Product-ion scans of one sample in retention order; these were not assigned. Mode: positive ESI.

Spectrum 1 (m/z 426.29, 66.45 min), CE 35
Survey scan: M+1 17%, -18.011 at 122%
strong (>30%): 408.2356
medium (5-30%): 153.1591 182.9525 245.0994 297.3086 315.9271 377.1634 380.0991 385.0581 390.8836

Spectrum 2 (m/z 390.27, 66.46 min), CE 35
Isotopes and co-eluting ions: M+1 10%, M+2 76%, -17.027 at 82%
strong (>30%): 341.2818 355.2220
medium (5-30%): 278.1004 323.3839 345.0258 359.2960 372.0970 372.9645
weak (<5%): 289.1779 316.3279

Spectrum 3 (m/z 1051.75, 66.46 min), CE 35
strong (>30%): 396.7312 939.5442 1025.3492

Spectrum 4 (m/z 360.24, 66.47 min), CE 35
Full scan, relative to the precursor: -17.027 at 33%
strong (>30%): 153.0337 231.1406 252.2813 311.1112 325.0727 329.2129 342.0824
medium (5-30%): 193.0425 275.3192 292.0984

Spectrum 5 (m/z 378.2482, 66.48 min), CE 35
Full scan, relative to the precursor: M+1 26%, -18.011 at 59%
strong (>30%): 342.3008 343.1375 359.8166 360.7158
medium (5-30%): 189.0627 193.1848 223.1251 236.2234 273.3174 329.0151

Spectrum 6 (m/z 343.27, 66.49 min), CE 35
strong (>30%): 325.2502
medium (5-30%): 269.0263 307.2936
weak (<5%): 283.3275 296.9482

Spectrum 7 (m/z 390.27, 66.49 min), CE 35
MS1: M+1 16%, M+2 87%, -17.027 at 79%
strong (>30%): 341.2762 355.0822
medium (5-30%): 209.0380 309.3128 327.0631 359.0621 371.4452 373.3063
weak (<5%): 194.1763 361.2161

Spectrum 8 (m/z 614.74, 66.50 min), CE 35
strong (>30%): 317.2470 450.3156 529.3375
medium (5-30%): 444.2494 579.0638

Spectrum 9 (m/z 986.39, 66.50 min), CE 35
strong (>30%): 334.9146 495.6903 743.2629 865.0619 901.8826 957.6608 969.8052

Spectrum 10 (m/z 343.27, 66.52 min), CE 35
strong (>30%): 325.2811
medium (5-30%): 307.1155
weak (<5%): 308.1572 326.3306

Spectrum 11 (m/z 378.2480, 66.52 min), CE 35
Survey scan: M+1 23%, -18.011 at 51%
strong (>30%): 134.9623 288.9353 342.7264 359.9442 360.9498
medium (5-30%): 137.0511 187.2239 311.0153 329.2917 333.3435

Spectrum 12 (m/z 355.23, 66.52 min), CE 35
strong (>30%): 337.3239
medium (5-30%): 313.8428 319.2672
weak (<5%): 123.0843 295.1682 311.1202

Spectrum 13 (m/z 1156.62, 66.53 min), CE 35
strong (>30%): 320.1783 1072.3782
medium (5-30%): 945.8176

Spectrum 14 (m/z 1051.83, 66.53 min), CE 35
strong (>30%): 335.6657 598.0579

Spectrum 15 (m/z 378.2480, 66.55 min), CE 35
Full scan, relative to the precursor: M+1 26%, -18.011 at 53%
strong (>30%): 151.1858 155.1692 218.8730 343.2747 360.3420 361.1515
medium (5-30%): 169.1131 182.9893 216.8136 227.1970

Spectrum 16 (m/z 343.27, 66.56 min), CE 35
strong (>30%): 325.3073

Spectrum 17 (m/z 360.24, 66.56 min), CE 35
strong (>30%): 289.2634 342.3122 343.2417
medium (5-30%): 165.1404 203.0007 213.1025 255.0948 307.3050 324.8659 329.2000

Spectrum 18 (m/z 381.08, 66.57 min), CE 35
strong (>30%): 307.0410 362.9999
medium (5-30%): 118.9858 209.2516 268.2469 323.3733 329.2675 330.7467 339.8471 364.1579

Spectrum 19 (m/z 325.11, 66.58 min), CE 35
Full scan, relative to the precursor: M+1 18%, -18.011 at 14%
strong (>30%): 268.1595 269.1920
medium (5-30%): 288.9154 307.1283
weak (<5%): 212.1357

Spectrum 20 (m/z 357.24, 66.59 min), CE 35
strong (>30%): 339.2433
medium (5-30%): 321.3360
weak (<5%): 297.3680 312.9276

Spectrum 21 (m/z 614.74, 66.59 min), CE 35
strong (>30%): 560.0338 573.2114 596.4221 597.2886
medium (5-30%): 239.2074 291.3087 407.1898 442.0145 484.9038 554.2453

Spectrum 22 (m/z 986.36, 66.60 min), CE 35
strong (>30%): 813.3820 969.9070 971.2944
medium (5-30%): 647.9395 743.1639 857.2443 944.8191 963.0991 967.6680 974.0029

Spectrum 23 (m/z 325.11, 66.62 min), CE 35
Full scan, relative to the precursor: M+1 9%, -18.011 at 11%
strong (>30%): 268.1152 269.2498 307.1872
medium (5-30%): 288.9036
weak (<5%): 144.9564 212.1163 213.1955 288.1561 309.3603

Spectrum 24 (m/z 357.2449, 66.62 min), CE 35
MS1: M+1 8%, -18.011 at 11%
strong (>30%): 339.2381
medium (5-30%): 321.1973

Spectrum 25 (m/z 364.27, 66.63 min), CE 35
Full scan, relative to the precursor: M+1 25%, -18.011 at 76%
strong (>30%): 248.9907 305.0999 328.1357 329.1489 347.1895
medium (5-30%): 199.1571 239.2701 290.1069 314.9635 332.6842

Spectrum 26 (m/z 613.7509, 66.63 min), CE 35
strong (>30%): 441.6786 478.4806 481.5156 585.3149 595.6736
medium (5-30%): 344.1858 413.0514 457.1883 463.1024 493.1786

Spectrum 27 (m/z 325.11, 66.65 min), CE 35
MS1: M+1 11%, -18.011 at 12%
strong (>30%): 268.1512 269.2062
medium (5-30%): 288.9995 307.2617
weak (<5%): 126.9240 212.1487 213.2138 271.0630 279.1369

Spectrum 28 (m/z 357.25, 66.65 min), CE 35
strong (>30%): 339.2570
medium (5-30%): 321.3297
weak (<5%): 283.1509

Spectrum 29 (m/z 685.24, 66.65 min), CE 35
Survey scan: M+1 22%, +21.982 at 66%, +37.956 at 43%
strong (>30%): 590.1987 606.5161 641.8738 644.0065 667.3733
medium (5-30%): 308.9761 443.8440

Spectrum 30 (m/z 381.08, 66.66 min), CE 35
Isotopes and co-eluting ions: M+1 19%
strong (>30%): 363.4212
medium (5-30%): 181.0410 196.8289 198.9602 219.2068 279.1268 303.2128 345.1420 352.2945 371.3300

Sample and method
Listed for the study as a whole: food metagenome, blank sample
Acquired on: LTQ-FT (Thermo Fisher Scientific)
Sample: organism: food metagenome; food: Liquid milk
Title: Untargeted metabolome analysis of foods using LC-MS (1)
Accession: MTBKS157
